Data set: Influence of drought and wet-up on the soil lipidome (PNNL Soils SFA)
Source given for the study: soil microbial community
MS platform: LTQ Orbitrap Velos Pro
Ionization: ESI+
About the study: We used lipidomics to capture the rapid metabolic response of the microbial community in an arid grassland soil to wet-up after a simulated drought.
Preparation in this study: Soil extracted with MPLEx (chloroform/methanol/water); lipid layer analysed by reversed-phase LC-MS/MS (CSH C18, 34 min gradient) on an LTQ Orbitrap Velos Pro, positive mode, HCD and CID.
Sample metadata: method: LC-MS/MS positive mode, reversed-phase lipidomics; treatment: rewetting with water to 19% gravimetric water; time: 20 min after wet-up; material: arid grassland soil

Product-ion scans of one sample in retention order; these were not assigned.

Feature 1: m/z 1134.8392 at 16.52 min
[1076.898, 100],
[627.568, 25],
[1116.837, 4],
[609.574, 4],
[1077.765, 3]

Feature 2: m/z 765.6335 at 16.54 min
[605.561, 100],
[436.415, 27],
[723.624, 23],
[623.572, 23],
[376.393, 13],
[765.635, 11],
[435.431, 10],
[439.425, 8],
[481.436, 8],
[647.571, 4]

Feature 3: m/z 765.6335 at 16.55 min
[647.615, 100],
[665.615, 61],
[747.678, 43],
[723.692, 42],
[629.640, 22],
[605.644, 10],
[747.022, 7],
[705.676, 4],
[666.357, 3],
[648.328, 2]

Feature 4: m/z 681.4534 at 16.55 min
[607.381, 100],
[551.318, 79],
[663.442, 42],
[550.315, 34],
[606.378, 20],
[645.629, 13],
[381.383, 13],
[495.256, 12],
[354.336, 9],
[494.254, 9]

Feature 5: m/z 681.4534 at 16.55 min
[663.583, 100],
[662.654, 41],
[625.513, 6],
[607.495, 5],
[645.751, 5],
[609.528, 4],
[624.540, 3],
[606.507, 3],
[661.710, 2],
[608.530, 2]

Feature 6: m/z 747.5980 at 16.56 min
[634.602, 100],
[616.555, 15],
[729.701, 12],
[633.958, 11],
[503.502, 11],
[245.176, 9],
[358.280, 6],
[719.560, 5],
[606.641, 3],
[645.582, 3]

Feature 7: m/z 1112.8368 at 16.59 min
[766.804, 100],
[898.821, 44],
[1080.937, 17],
[734.777, 12],
[862.808, 10],
[980.904, 9],
[1094.942, 8],
[1044.880, 7],
[844.881, 6],
[880.811, 6]

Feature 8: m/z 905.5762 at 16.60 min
[627.281, 100],
[905.576, 59],
[567.260, 52],
[626.272, 48],
[595.254, 3]

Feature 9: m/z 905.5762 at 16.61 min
[627.336, 100],
[567.334, 26],
[626.366, 11],
[628.313, 5],
[887.748, 2],
[595.343, 1],
[568.293, 1]

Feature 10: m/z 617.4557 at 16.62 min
[549.409, 100],
[599.519, 24],
[481.344, 13],
[493.324, 13],
[409.288, 10],
[425.263, 8],
[533.402, 5],
[547.459, 3],
[531.428, 3],
[598.819, 3]

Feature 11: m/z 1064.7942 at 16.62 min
[627.416, 100],
[1046.816, 90],
[641.544, 85],
[623.406, 27],
[609.500, 20],
[1047.639, 18],
[1028.985, 12],
[933.911, 9],
[1021.035, 7],
[1045.770, 6]

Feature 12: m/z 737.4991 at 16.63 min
[719.636, 100],
[582.574, 38],
[718.640, 35],
[720.622, 12],
[701.672, 11],
[679.618, 9],
[380.376, 6],
[705.685, 5],
[704.625, 5],
[700.830, 4]

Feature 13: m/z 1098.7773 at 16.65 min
[661.471, 100],
[675.536, 65],
[643.487, 42],
[1080.841, 36],
[657.529, 36],
[933.863, 9],
[625.468, 8],
[647.476, 7],
[592.416, 6],
[679.503, 4]

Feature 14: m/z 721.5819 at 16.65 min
[608.502, 100],
[703.654, 14],
[245.140, 13],
[590.577, 12],
[477.445, 8],
[358.239, 8],
[619.533, 4],
[702.746, 4],
[693.682, 4],
[227.120, 3]

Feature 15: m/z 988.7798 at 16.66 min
[970.979, 100]

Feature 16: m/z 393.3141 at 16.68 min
[268.151, 100],
[375.331, 34],
[267.122, 31],
[269.161, 30],
[335.284, 22],
[309.327, 10],
[283.157, 9],
[251.122, 9],
[199.055, 7],
[323.278, 7]

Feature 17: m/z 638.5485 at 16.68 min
[132.060, 100],
[620.633, 57],
[619.675, 11],
[606.515, 10],
[582.480, 9],
[621.533, 6],
[602.626, 4],
[580.533, 3],
[581.460, 2],
[395.363, 2]

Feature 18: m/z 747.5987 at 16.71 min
[634.564, 100],
[616.609, 15],
[729.685, 12],
[245.145, 11],
[503.469, 11],
[358.284, 7],
[719.599, 4],
[633.362, 4],
[606.658, 3],
[635.178, 3]

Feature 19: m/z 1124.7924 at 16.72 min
[661.435, 100],
[675.425, 62],
[643.443, 49],
[1106.820, 41],
[657.434, 29],
[959.727, 7],
[625.417, 6],
[592.321, 6],
[1066.902, 5],
[941.694, 4]

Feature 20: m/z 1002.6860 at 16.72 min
[143.070, 100],
[396.286, 43],
[121.100, 41],
[708.692, 38],
[815.408, 34],
[900.225, 34],
[231.096, 34],
[184.994, 34],
[523.891, 32],
[467.523, 32]

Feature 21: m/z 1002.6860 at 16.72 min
[984.810, 100],
[983.855, 26],
[966.847, 17],
[985.791, 17],
[856.758, 14],
[278.048, 14],
[970.870, 14],
[944.714, 10],
[926.762, 8],
[967.802, 7]

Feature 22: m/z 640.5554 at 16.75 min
[622.549, 100],
[132.075, 92],
[133.030, 40],
[621.737, 15],
[134.050, 10],
[324.314, 7],
[623.502, 7],
[604.672, 7],
[358.234, 5],
[608.651, 5]

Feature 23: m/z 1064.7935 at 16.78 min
[627.471, 100],
[609.505, 46],
[1046.871, 41],
[641.499, 38],
[623.526, 16],
[933.812, 8],
[558.472, 4],
[591.476, 4],
[915.879, 3],
[645.648, 2]

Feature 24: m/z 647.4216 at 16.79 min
[591.360, 100],
[647.422, 69],
[535.297, 65],
[479.234, 10],
[592.363, 9],
[536.300, 6]

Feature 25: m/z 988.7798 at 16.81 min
[970.969, 100]

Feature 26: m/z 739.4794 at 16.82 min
[721.629, 100],
[720.656, 56],
[681.690, 54],
[583.530, 24],
[703.655, 19],
[584.529, 11],
[647.479, 11],
[381.307, 9],
[380.332, 8],
[722.566, 7]

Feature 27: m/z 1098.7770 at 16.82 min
[661.473, 100],
[643.473, 54],
[1080.979, 48],
[675.591, 18],
[647.561, 12],
[657.560, 11],
[625.544, 8],
[1062.930, 6],
[629.451, 6],
[592.387, 6]

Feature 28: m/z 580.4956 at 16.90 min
[139.006, 100],
[157.016, 60],
[120.995, 23],
[324.289, 12],
[267.267, 9],
[562.503, 8],
[562.573, 7],
[281.247, 5],
[296.331, 4],
[95.085, 4]

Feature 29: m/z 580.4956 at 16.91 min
[563.508, 100],
[562.763, 30],
[353.236, 12],
[561.710, 7],
[367.239, 4],
[564.112, 3]

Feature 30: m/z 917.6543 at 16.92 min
[639.244, 100],
[579.222, 18],
[132.102, 13],
[605.238, 8],
[545.216, 7],
[899.535, 7],
[621.230, 6],
[563.224, 5],
[595.255, 5],
[566.214, 4]

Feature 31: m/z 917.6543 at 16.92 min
[639.304, 100],
[899.714, 74],
[881.663, 10],
[900.600, 8],
[899.107, 8],
[640.395, 7],
[885.675, 5],
[859.663, 4],
[841.622, 2],
[591.364, 2]

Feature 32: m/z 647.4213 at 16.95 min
[591.359, 100],
[647.421, 82],
[535.296, 58],
[479.234, 7]

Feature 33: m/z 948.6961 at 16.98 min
[537.522, 100],
[930.831, 13],
[519.534, 9],
[916.677, 6],
[501.561, 6],
[835.838, 4],
[727.703, 4],
[931.725, 4],
[834.724, 3],
[920.958, 3]

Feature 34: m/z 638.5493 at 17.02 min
[132.095, 100],
[620.622, 84],
[621.587, 10],
[602.622, 10],
[606.638, 7],
[619.770, 5],
[570.488, 5],
[603.713, 4],
[582.460, 4],
[536.444, 3]

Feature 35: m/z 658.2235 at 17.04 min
[237.079, 100],
[239.075, 41],
[238.079, 32],
[163.060, 9],
[311.098, 5],
[313.094, 4],
[312.097, 2],
[281.050, 1],
[165.057, 1],
[283.047, 1]

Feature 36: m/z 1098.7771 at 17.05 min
[661.434, 100],
[643.403, 43],
[1080.929, 25],
[633.413, 16],
[615.493, 11],
[625.391, 5],
[933.790, 5],
[592.470, 4],
[915.750, 3],
[647.542, 2]

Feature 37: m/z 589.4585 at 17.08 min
[571.556, 100],
[570.573, 54],
[277.157, 45],
[385.187, 30],
[375.271, 27],
[179.123, 20],
[531.547, 17],
[553.542, 14],
[533.428, 12],
[295.223, 10]

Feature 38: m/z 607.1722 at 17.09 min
[163.060, 100],
[237.079, 50],
[281.051, 30],
[311.097, 21],
[299.061, 12],
[225.043, 10],
[149.045, 10],
[181.071, 9],
[221.084, 9],
[207.032, 8]

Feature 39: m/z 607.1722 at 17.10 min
[237.023, 100],
[385.076, 91],
[589.535, 72],
[311.020, 71],
[163.010, 68],
[588.590, 57],
[551.460, 10],
[590.559, 7],
[132.989, 6],
[429.153, 6]

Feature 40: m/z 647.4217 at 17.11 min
[591.359, 100],
[647.421, 89],
[535.296, 79],
[479.233, 14],
[191.143, 8],
[605.559, 2],
[382.387, 1],
[401.223, 1],
[381.383, 1],
[423.172, 1]

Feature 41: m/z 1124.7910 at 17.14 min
[661.419, 100],
[643.414, 46],
[1106.840, 25],
[675.386, 7],
[625.429, 5],
[959.792, 4],
[657.391, 4],
[592.384, 3],
[941.776, 2],
[1066.731, 2]

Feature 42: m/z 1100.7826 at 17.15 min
[662.423, 100],
[663.432, 79],
[1082.866, 69],
[644.479, 48],
[661.419, 48],
[645.508, 35],
[643.487, 22],
[1032.737, 10],
[1040.903, 8],
[1064.911, 7]

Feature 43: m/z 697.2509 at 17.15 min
[678.727, 100],
[679.712, 52],
[660.745, 10],
[516.533, 10],
[661.699, 6],
[534.563, 4],
[665.648, 3],
[517.549, 3],
[296.342, 3],
[640.520, 2]

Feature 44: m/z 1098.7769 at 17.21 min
[661.409, 100],
[643.443, 48],
[1080.850, 23],
[647.435, 6],
[625.484, 5],
[592.481, 4],
[933.870, 4],
[662.092, 3],
[615.489, 3],
[633.467, 3]

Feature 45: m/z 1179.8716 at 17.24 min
[1161.996, 100],
[1034.922, 21],
[1135.989, 15],
[901.481, 13],
[1143.470, 13],
[1144.134, 12],
[1162.885, 10],
[750.470, 9],
[1041.217, 9],
[909.814, 9]

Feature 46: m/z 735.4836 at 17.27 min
[717.621, 100],
[716.670, 48],
[622.511, 31],
[633.620, 14],
[635.557, 14],
[699.637, 13],
[636.595, 9],
[718.640, 8],
[677.606, 8],
[707.601, 7]

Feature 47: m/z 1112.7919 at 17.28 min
[661.421, 100],
[643.401, 47],
[1094.854, 41],
[675.467, 32],
[657.437, 14],
[766.781, 9],
[592.468, 8],
[898.770, 8],
[625.349, 8],
[947.886, 5]

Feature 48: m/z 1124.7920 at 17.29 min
[1124.785, 100],
[618.524, 12],
[643.378, 9],
[654.743, 9],
[208.927, 8],
[533.428, 8],
[480.054, 7],
[139.076, 7],
[1107.845, 7],
[932.978, 7]

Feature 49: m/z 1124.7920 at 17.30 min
[661.476, 100],
[647.455, 51],
[643.397, 46],
[1106.892, 38],
[629.433, 28],
[625.538, 6],
[959.908, 5],
[592.546, 4],
[611.516, 4],
[662.706, 3]

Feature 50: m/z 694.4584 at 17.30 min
[676.844, 100],
[677.564, 80],
[675.723, 17],
[658.704, 8],
[553.635, 7],
[678.216, 5],
[514.570, 4],
[184.014, 3],
[454.481, 2],
[657.639, 2]

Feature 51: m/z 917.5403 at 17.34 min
[639.298, 100],
[899.626, 94],
[889.671, 15],
[551.342, 7],
[621.355, 4],
[900.476, 3],
[640.039, 2],
[595.371, 2],
[881.571, 2],
[873.553, 1]

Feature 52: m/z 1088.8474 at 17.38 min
[1070.932, 100],
[1052.944, 57],
[1034.948, 2],
[1071.708, 2]

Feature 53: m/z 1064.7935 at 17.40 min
[627.455, 100],
[609.413, 41],
[1046.885, 33],
[933.833, 7],
[558.441, 6],
[591.444, 4],
[645.471, 3],
[915.728, 2],
[478.347, 2],
[751.773, 2]

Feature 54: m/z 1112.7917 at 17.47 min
[661.467, 100],
[1094.988, 31],
[643.498, 25],
[647.477, 6],
[675.516, 6],
[629.550, 6],
[766.928, 5],
[1069.008, 4],
[625.562, 4],
[657.597, 4]

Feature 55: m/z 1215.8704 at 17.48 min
[1197.980, 100],
[998.922, 36],
[1157.935, 15],
[1199.036, 12],
[1179.991, 11],
[1184.264, 7],
[817.487, 7],
[610.597, 6],
[1071.061, 6],
[937.561, 5]

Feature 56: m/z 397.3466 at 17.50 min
[109.065, 100],
[97.064, 92],
[95.085, 36],
[109.101, 35],
[121.065, 32],
[379.335, 29],
[313.252, 28],
[97.101, 25],
[123.117, 20],
[135.117, 17]

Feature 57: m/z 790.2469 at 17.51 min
[132.102, 100],
[184.073, 56],
[421.832, 4],
[328.704, 4],
[770.703, 4],
[562.959, 3],
[574.461, 3],
[267.179, 3],
[460.205, 3],
[280.964, 3]

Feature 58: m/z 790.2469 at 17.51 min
[772.636, 100],
[503.092, 87],
[741.403, 44],
[771.666, 37],
[429.073, 36],
[740.756, 35],
[755.399, 28],
[281.043, 22],
[445.150, 19],
[354.970, 19]

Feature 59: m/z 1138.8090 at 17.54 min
[661.456, 100],
[643.468, 25],
[1120.936, 21],
[675.460, 7],
[625.513, 5],
[657.422, 4],
[1102.922, 4],
[1080.921, 4],
[1121.872, 2],
[1070.867, 2]

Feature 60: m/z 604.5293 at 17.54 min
[586.584, 100],
[585.599, 25],
[587.488, 17],
[568.667, 11],
[265.171, 10],
[536.413, 4],
[321.328, 4],
[266.240, 4],
[279.269, 3],
[545.530, 3]

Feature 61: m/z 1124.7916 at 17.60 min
[643.371, 100],
[618.517, 83],
[533.429, 48],
[201.121, 43],
[253.046, 42],
[1073.204, 41],
[240.197, 40],
[536.964, 39],
[1086.679, 39],
[441.796, 38]

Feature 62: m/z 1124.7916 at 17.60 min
[661.421, 100],
[643.434, 49],
[1106.872, 26],
[625.540, 6],
[592.444, 5],
[647.480, 5],
[959.925, 5],
[629.530, 3],
[662.298, 2],
[941.865, 2]

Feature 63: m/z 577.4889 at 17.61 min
[367.170, 100],
[559.501, 54],
[558.550, 25],
[211.120, 16],
[265.218, 16],
[327.240, 8],
[313.177, 6],
[156.968, 6],
[541.603, 5],
[251.230, 5]

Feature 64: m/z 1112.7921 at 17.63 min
[661.414, 100],
[643.433, 44],
[1094.870, 28],
[675.449, 18],
[657.555, 6],
[625.399, 5],
[947.852, 4],
[592.380, 4],
[647.318, 2],
[929.812, 2]

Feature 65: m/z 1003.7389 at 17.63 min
[177.054, 100],
[143.070, 94],
[350.317, 50],
[229.125, 48],
[313.308, 44],
[568.958, 44],
[555.520, 42],
[380.230, 40],
[264.858, 39],
[655.980, 39]

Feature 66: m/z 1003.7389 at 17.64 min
[985.868, 100],
[984.947, 36],
[967.831, 22],
[986.876, 17],
[725.372, 14],
[968.799, 9],
[945.872, 9],
[959.901, 8],
[927.749, 7],
[565.267, 7]

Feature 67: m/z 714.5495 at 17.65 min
[184.073, 100],
[104.107, 20],
[678.615, 6],
[696.649, 5],
[573.498, 4],
[313.329, 4],
[166.063, 3],
[452.311, 3],
[695.639, 3],
[95.085, 3]

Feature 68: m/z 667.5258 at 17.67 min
[649.649, 100],
[513.509, 66],
[269.252, 52],
[593.503, 46],
[648.726, 44],
[379.361, 34],
[495.479, 32],
[285.221, 22],
[303.231, 18],
[397.348, 16]

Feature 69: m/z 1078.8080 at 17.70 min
[627.439, 100],
[1060.980, 41],
[609.592, 28],
[947.988, 9],
[1061.817, 5],
[1043.003, 5],
[628.262, 5],
[1051.012, 3],
[1046.733, 3],
[641.517, 3]

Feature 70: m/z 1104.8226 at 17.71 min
[627.469, 100],
[1086.893, 47],
[1046.927, 27],
[609.430, 26],
[641.589, 6],
[991.681, 5],
[591.476, 4],
[1068.863, 4],
[628.281, 4],
[1060.826, 4]

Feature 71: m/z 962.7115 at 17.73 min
[565.528, 100],
[547.524, 10],
[755.382, 8],
[944.836, 6],
[945.692, 6],
[529.667, 5],
[381.107, 4],
[849.803, 3],
[566.391, 2],
[511.542, 2]

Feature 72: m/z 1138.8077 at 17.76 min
[661.417, 100],
[643.409, 58],
[1120.848, 36],
[675.389, 32],
[657.439, 18],
[973.765, 6],
[625.426, 6],
[1080.656, 5],
[592.488, 5],
[955.805, 3]

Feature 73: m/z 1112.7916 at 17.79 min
[661.404, 100],
[643.419, 41],
[1094.862, 24],
[675.432, 15],
[647.471, 14],
[657.416, 9],
[629.370, 7],
[592.477, 6],
[625.397, 5],
[947.910, 4]

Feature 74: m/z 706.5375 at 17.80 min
[184.014, 100],
[689.546, 43],
[688.670, 28],
[565.532, 22],
[687.652, 10],
[670.666, 4],
[550.593, 2],
[551.596, 2],
[429.466, 2],
[412.435, 2]

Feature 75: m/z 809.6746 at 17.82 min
[184.073, 100],
[185.077, 30],
[186.077, 18],
[255.231, 5],
[791.642, 4],
[627.746, 4],
[626.428, 3],
[766.981, 3],
[746.009, 3],
[277.116, 3]

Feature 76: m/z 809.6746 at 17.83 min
[696.642, 100],
[791.692, 85],
[728.736, 26],
[773.717, 12],
[792.697, 8],
[707.714, 7],
[777.830, 6],
[735.733, 5],
[697.349, 4],
[253.087, 4]

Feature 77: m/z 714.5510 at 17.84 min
[184.073, 100],
[573.505, 50],
[555.496, 32],
[104.107, 31],
[678.599, 20],
[696.617, 17],
[537.484, 13],
[168.078, 11],
[452.312, 8],
[166.061, 6]

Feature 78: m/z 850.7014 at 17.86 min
[832.776, 100],
[814.797, 18],
[815.805, 10],
[818.788, 8],
[696.752, 7],
[790.834, 7],
[781.517, 6],
[772.743, 6],
[792.602, 5],
[833.706, 5]

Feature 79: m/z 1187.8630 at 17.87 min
[1169.934, 100],
[830.498, 37],
[1130.060, 22],
[1152.103, 21],
[1032.140, 20],
[929.630, 13],
[796.588, 13],
[638.779, 13],
[1143.918, 13],
[988.819, 13]

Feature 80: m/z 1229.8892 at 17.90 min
[1212.040, 100],
[729.659, 26],
[728.614, 17],
[951.596, 16],
[1213.165, 16],
[730.807, 14],
[761.880, 14],
[1084.961, 14],
[1156.036, 12],
[1135.776, 12]

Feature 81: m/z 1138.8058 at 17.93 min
[661.465, 100],
[643.488, 56],
[1120.873, 25],
[1080.943, 8],
[625.405, 8],
[675.555, 6],
[592.378, 5],
[973.828, 3],
[662.343, 3],
[657.580, 3]

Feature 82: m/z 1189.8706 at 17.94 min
[1172.019, 100],
[1154.020, 20],
[1136.405, 11],
[1131.868, 10],
[1155.161, 8],
[767.794, 7],
[1157.993, 7],
[961.570, 6],
[1102.585, 6],
[773.498, 5]

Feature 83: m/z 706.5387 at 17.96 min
[184.020, 100],
[689.584, 49],
[688.843, 14],
[687.791, 5],
[429.452, 2],
[482.507, 2],
[565.671, 1]

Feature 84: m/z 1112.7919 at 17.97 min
[661.426, 100],
[643.418, 44],
[1094.934, 32],
[647.442, 17],
[629.435, 12],
[592.478, 6],
[679.409, 4],
[675.586, 4],
[625.456, 4],
[766.764, 3]

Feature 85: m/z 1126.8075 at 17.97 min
[661.460, 100],
[643.495, 20],
[1108.925, 17],
[675.525, 5],
[961.981, 3],
[766.880, 3],
[625.492, 2],
[662.464, 2],
[631.477, 2],
[671.584, 2]

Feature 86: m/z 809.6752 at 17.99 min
[184.073, 100],
[185.077, 34],
[186.077, 23],
[187.082, 2],
[791.553, 2],
[125.000, 2],
[455.447, 1],
[747.701, 1],
[628.867, 1],
[92.959, 1]

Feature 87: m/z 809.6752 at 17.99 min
[791.716, 100],
[696.707, 59],
[728.750, 17],
[184.016, 15],
[773.748, 10],
[751.729, 8],
[707.616, 8],
[749.253, 7],
[792.785, 6],
[777.692, 5]

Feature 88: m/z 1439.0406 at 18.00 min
[1263.117, 100],
[1264.128, 81]

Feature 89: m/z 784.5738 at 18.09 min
[183.967, 100],
[184.987, 26],
[186.042, 10],
[766.663, 7],
[521.459, 2],
[503.442, 2],
[504.462, 2],
[522.446, 1]

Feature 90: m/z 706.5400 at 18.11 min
[184.025, 100],
[689.592, 98],
[688.842, 19],
[429.327, 9],
[687.812, 7],
[364.326, 4],
[550.602, 3],
[551.689, 3],
[165.065, 2],
[631.771, 2]

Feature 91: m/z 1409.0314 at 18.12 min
[1409.027, 100],
[1232.960, 9],
[1233.963, 8],
[1234.973, 1],
[382.207, 1]

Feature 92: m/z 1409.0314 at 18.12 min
[1234.219, 100],
[1233.250, 95],
[1235.276, 27]

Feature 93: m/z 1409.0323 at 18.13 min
[1233.190, 100],
[1234.167, 65]

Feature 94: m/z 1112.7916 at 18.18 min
[661.427, 100],
[643.443, 44],
[1094.881, 19],
[625.430, 6],
[947.781, 4],
[592.421, 4],
[929.769, 2],
[662.127, 2],
[679.433, 2],
[965.836, 1]

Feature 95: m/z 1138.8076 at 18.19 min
[661.446, 100],
[643.449, 50],
[1120.929, 23],
[675.537, 6],
[592.444, 6],
[625.461, 5],
[973.817, 4],
[657.547, 3],
[955.954, 2],
[679.464, 1]

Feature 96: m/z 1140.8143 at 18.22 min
[662.525, 100],
[663.514, 81],
[1122.972, 56],
[661.510, 52],
[644.478, 51],
[645.502, 40],
[643.535, 30],
[626.456, 8],
[625.466, 6],
[593.430, 5]

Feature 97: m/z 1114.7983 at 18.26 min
[662.493, 100],
[663.550, 65],
[1096.934, 57],
[644.499, 43],
[661.522, 43],
[645.450, 31],
[643.454, 17],
[949.798, 7],
[626.560, 6],
[592.436, 5]

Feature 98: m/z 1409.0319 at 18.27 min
[1409.028, 100],
[1232.961, 8],
[1233.964, 7],
[1234.971, 1]

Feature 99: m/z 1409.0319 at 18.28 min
[1234.174, 100],
[1233.168, 91],
[1235.257, 26]

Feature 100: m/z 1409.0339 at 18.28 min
[1233.127, 100],
[1234.234, 60]

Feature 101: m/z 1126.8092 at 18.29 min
[661.460, 100],
[643.452, 52],
[1108.939, 29],
[675.491, 21],
[657.588, 10],
[625.528, 7],
[592.499, 5],
[961.941, 5],
[662.116, 3],
[679.503, 2]

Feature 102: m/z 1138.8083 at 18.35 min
[661.428, 100],
[643.470, 52],
[1120.999, 28],
[647.505, 7],
[973.967, 7],
[625.484, 6],
[592.479, 6],
[675.504, 5],
[629.492, 3],
[679.516, 3]

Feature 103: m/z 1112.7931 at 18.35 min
[661.433, 100],
[643.414, 47],
[1094.847, 25],
[647.485, 6],
[625.488, 5],
[947.802, 5],
[592.359, 4],
[629.515, 3],
[679.528, 2],
[1076.872, 2]

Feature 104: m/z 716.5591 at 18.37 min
[561.600, 100],
[184.026, 94],
[698.702, 59],
[554.606, 31],
[697.636, 16],
[575.606, 6],
[680.729, 6],
[699.653, 3],
[574.601, 3],
[662.840, 2]

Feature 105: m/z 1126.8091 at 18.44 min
[661.466, 100],
[643.413, 56],
[1108.937, 33],
[675.623, 18],
[657.524, 8],
[1013.968, 7],
[625.520, 7],
[1083.049, 5],
[592.545, 5],
[943.930, 4]

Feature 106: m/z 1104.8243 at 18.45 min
[627.482, 100],
[609.486, 48],
[1086.941, 25],
[591.453, 6],
[558.543, 5],
[973.848, 5],
[645.609, 3],
[955.898, 2],
[496.423, 2],
[991.915, 2]

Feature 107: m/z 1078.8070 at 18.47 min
[627.430, 100],
[609.409, 44],
[1060.835, 29],
[947.753, 6],
[591.367, 4],
[558.530, 4],
[929.932, 3],
[645.476, 3],
[496.319, 3],
[478.332, 2]

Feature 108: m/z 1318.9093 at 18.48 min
[1300.977, 100],
[1157.832, 17],
[1282.823, 16],
[1300.368, 12],
[1274.187, 9],
[322.128, 9],
[325.389, 9],
[370.722, 8],
[815.601, 8],
[473.951, 7]

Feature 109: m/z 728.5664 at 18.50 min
[184.073, 100],
[587.521, 21],
[569.512, 18],
[551.501, 10],
[303.287, 6],
[363.309, 6],
[302.284, 5],
[362.306, 4],
[95.085, 3],
[710.670, 3]

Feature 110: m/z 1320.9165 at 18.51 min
[1303.076, 100],
[1304.315, 31],
[888.678, 30],
[1182.282, 28],
[1177.168, 22],
[1196.932, 20],
[1285.336, 19],
[858.698, 15],
[1006.933, 14],
[861.811, 13]

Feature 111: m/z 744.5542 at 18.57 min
[183.981, 100],
[565.497, 19],
[311.221, 18],
[726.664, 16],
[725.618, 11],
[547.514, 11],
[685.691, 6],
[474.413, 5],
[588.532, 5],
[686.784, 5]

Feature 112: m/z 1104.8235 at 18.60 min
[627.445, 100],
[609.425, 50],
[1086.937, 29],
[558.364, 5],
[973.940, 5],
[591.421, 5],
[955.978, 3],
[645.448, 2],
[991.905, 2],
[892.904, 2]

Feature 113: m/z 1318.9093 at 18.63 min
[749.671, 100],
[1258.515, 94],
[765.864, 92],
[1301.031, 75],
[833.657, 61],
[1088.211, 60],
[836.707, 50],
[847.865, 45],
[997.868, 43],
[1037.924, 41]

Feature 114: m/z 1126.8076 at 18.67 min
[661.474, 100],
[643.487, 50],
[1108.943, 19],
[625.532, 5],
[592.402, 4],
[961.903, 3],
[675.513, 2],
[943.965, 1],
[512.461, 1],
[679.468, 1]

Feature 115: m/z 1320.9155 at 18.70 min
[1303.127, 100],
[1302.267, 36],
[782.505, 25],
[1285.183, 24],
[1267.226, 18],
[479.833, 16],
[1294.347, 14],
[1289.411, 14],
[923.108, 14],
[319.375, 13]

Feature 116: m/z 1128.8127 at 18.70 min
[662.470, 100],
[663.471, 68],
[1110.882, 55],
[644.452, 49],
[661.489, 46],
[645.460, 30],
[643.464, 23],
[626.497, 7],
[676.487, 7],
[627.530, 6]

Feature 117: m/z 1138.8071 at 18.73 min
[661.504, 100],
[643.472, 53],
[1120.955, 23],
[625.521, 6],
[592.450, 4],
[973.863, 4],
[1081.023, 4],
[955.844, 2],
[679.450, 2],
[647.497, 2]

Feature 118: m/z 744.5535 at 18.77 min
[184.037, 100],
[726.700, 38],
[575.569, 36],
[725.711, 21],
[685.769, 15],
[547.539, 9],
[565.609, 8],
[582.567, 7],
[686.732, 7],
[727.602, 7]
